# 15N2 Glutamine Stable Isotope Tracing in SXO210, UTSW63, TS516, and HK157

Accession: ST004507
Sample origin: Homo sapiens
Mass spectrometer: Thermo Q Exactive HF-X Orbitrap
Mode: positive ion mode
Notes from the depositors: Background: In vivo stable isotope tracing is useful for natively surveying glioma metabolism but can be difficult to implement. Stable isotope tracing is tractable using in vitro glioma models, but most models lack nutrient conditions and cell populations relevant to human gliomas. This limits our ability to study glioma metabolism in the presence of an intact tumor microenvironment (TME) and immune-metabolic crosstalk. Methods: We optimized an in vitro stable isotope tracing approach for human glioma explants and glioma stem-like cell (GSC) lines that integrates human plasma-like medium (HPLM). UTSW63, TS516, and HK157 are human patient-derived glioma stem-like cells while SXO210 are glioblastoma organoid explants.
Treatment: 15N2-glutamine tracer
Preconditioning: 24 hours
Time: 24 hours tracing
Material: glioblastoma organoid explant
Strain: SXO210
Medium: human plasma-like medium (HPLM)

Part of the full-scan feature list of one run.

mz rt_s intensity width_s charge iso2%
171.112 836 1.1e6 23 - -
118.122 837 1.4e6 40 - -
122.081 841 2.3e7 5 - -
118.086 841 9.4e6 8 - -
104.070 841 1.7e6 10 1 -
88.076 842 2.9e6 7 - -
83.060 842 1.6e6 12 - -
122.081 843 2.5e7 7 - -
118.086 843 1.1e7 13 - -
150.112 843 6.0e6 30 - -
95.060 843 5.7e6 21 - -
112.087 843 2.9e6 14 - -
74.096 844 1.4e6 37 - -
83.060 850 1.8e6 9 - -
171.149 850 1.2e6 30 - -
88.076 851 2.9e6 14 - -
112.087 856 3.1e6 18 - -
83.060 857 1.7e6 8 - -
95.060 860 5.7e6 8 - -
122.081 863 2.4e7 8 - -
171.149 864 1.1e6 10 1 -
118.086 866 1.1e7 7 - -
104.070 866 1.9e6 12 - -
83.060 866 1.6e6 7 - -
171.112 866 1.0e6 18 - -
122.081 867 2.6e7 6 - -
186.034 867 4.3e6 66 1 -
112.087 867 2.9e6 8 - -
74.096 867 1.3e6 20 1 -
157.170 867 9.9e5 22 1 -
462.145 870 2.4e6 112 1 17
337.898 870 1.0e6 7 - -
